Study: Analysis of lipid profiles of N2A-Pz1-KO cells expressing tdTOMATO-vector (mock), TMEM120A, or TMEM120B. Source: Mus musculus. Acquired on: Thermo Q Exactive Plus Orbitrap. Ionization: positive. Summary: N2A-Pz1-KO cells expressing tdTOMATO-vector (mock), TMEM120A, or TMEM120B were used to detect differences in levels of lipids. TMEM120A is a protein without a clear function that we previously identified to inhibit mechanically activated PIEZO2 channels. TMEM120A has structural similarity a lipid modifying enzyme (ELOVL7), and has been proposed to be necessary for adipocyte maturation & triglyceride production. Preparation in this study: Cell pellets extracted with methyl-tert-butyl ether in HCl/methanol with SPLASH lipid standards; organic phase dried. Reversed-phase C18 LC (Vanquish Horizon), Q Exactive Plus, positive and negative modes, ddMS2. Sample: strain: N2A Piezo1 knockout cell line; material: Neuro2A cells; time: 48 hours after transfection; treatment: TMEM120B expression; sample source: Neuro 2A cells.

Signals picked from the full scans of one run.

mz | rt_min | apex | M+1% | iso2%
781.6121 | 13.44 | 2.8e5 | - | -
727.9578 | 13.44 | 2.3e5 | - | -
525.5063 | 13.44 | 1.8e5 | - | -
687.5576 | 13.44 | 1.6e5 | - | -
765.6175 | 13.44 | 1.1e5 | - | -
592.5734 | 13.44 | 9.5e4 | - | -
737.5675 | 13.44 | 2.7e5 | 34 | -
820.6312 | 13.44 | 2.4e5 | - | -
703.5263 | 13.44 | 2.3e5 | - | -
860.5997 | 13.44 | 2.3e5 | - | -
859.5850 | 13.44 | 1.6e5 | - | -
816.6212 | 13.44 | 1.6e5 | - | -
794.2606 | 13.44 | 1.3e5 | - | -
430.8875 | 13.44 | 1.2e5 | - | -
578.6588 | 13.44 | 1.2e5 | 54 | -
799.5636 | 13.44 | 9.2e4 | - | -
763.5571 | 13.44 | 8.0e4 | 121 | -
802.5573 | 13.44 | 7.9e4 | - | -
744.6075 | 13.44 | 7.6e4 | - | -
755.0760 | 13.44 | 7.3e4 | - | -
482.4040 | 13.44 | 7.1e4 | - | -
777.5819 | 13.45 | 6.5e5 | - | -
460.4351 | 13.45 | 4.4e5 | - | -
616.5136 | 13.45 | 3.1e5 | - | -
425.4457 | 13.45 | 2.7e5 | - | -
824.5785 | 13.45 | 2.3e5 | 73 | -
845.6725 | 13.45 | 1.8e5 | - | -
751.5685 | 13.45 | 1.8e5 | - | -
786.5027 | 13.45 | 1.8e5 | - | -
506.4924 | 13.45 | 1.6e5 | - | -
788.3306 | 13.45 | 1.6e5 | - | -
751.6001 | 13.45 | 1.5e5 | - | -
713.4905 | 13.45 | 1.1e5 | - | -
782.0586 | 13.45 | 1.0e5 | - | -
559.4880 | 13.45 | 9.6e4 | - | -
679.5461 | 13.45 | 9.3e4 | - | -
768.0839 | 13.45 | 8.8e4 | - | -
757.9040 | 13.45 | 8.1e4 | - | -
722.5593 | 13.46 | 5.0e5 | 21 | -
867.5925 | 13.46 | 1.8e5 | - | -
777.5995 | 13.46 | 1.7e5 | - | -
744.5794 | 13.46 | 1.4e5 | - | -
607.5657 | 13.46 | 8.9e4 | - | -
676.5715 | 13.46 | 8.6e4 | - | -
464.3725 | 13.46 | 8.5e4 | - | -
775.3106 | 13.47 | 4.7e5 | 45 | -
762.5797 | 13.47 | 3.7e5 | 18 | -
586.4375 | 13.47 | 3.7e5 | 40 | -
831.5685 | 13.47 | 3.5e5 | - | -
811.2878 | 13.47 | 2.0e5 | 47 | -
673.5420 | 13.47 | 1.8e5 | - | -
537.8780 | 13.47 | 7.7e4 | - | -
842.6247 | 13.48 | 5.6e5 | - | -
524.5029 | 13.48 | 5.1e5 | - | -
762.5984 | 13.48 | 3.9e5 | 44 | -
858.5810 | 13.48 | 3.5e5 | - | -
528.4616 | 13.48 | 2.5e5 | - | -
846.6198 | 13.48 | 2.5e5 | - | -
443.4086 | 13.48 | 2.3e5 | - | -
754.0730 | 13.48 | 1.9e5 | - | -
778.5849 | 13.48 | 1.5e5 | - | -
833.6371 | 13.48 | 1.4e5 | - | -
859.6520 | 13.48 | 1.3e5 | - | -
381.3719 | 13.48 | 1.3e5 | - | -
846.6759 | 13.48 | 1.3e5 | - | -
461.4385 | 13.48 | 1.2e5 | - | -
600.5186 | 13.48 | 7.7e4 | - | -
842.5897 | 13.49 | 6.7e5 | 56 | -
758.2844 | 13.49 | 5.6e5 | 33 | -
811.5916 | 13.49 | 5.4e5 | - | -
337.3068 | 13.49 | 4.4e5 | 33 | -
762.5026 | 13.49 | 4.3e5 | 47 | -
769.5556 | 13.49 | 4.3e5 | - | -
767.0803 | 13.49 | 2.7e5 | - | -
801.5819 | 13.49 | 2.5e5 | - | -
816.5367 | 13.49 | 2.5e5 | 72 | -
728.4596 | 13.49 | 1.8e5 | - | -
822.6107 | 13.49 | 1.7e5 | - | -
315.1219 | 13.49 | 1.7e5 | - | -
316.3202 | 13.49 | 1.5e5 | - | -
780.2662 | 13.49 | 1.4e5 | - | -
855.5685 | 13.49 | 1.1e5 | - | -
896.6568 | 13.49 | 9.6e4 | - | -
301.3093 | 13.49 | 9.4e4 | - | -
806.6251 | 13.50 | 4.4e5 | 62 | -
764.6150 | 13.50 | 2.3e5 | - | -
861.6033 | 13.50 | 1.8e5 | - | -
798.5607 | 13.50 | 1.7e5 | 59 | -
878.6187 | 13.50 | 1.6e5 | - | -
546.4850 | 13.50 | 1.2e5 | - | -
617.5171 | 13.50 | 1.1e5 | - | -
751.0535 | 13.50 | 8.3e4 | - | -
682.2887 | 13.51 | 4.9e5 | - | -
915.5916 | 13.51 | 1.5e5 | - | -
725.5086 | 13.51 | 1.4e5 | - | -
743.6042 | 13.51 | 1.0e5 | - | -
848.5984 | 13.51 | 9.9e4 | - | -
336.3252 | 13.51 | 8.3e4 | - | -
724.5263 | 13.51 | 6.8e5 | - | -
800.5784 | 13.51 | 4.8e5 | - | -
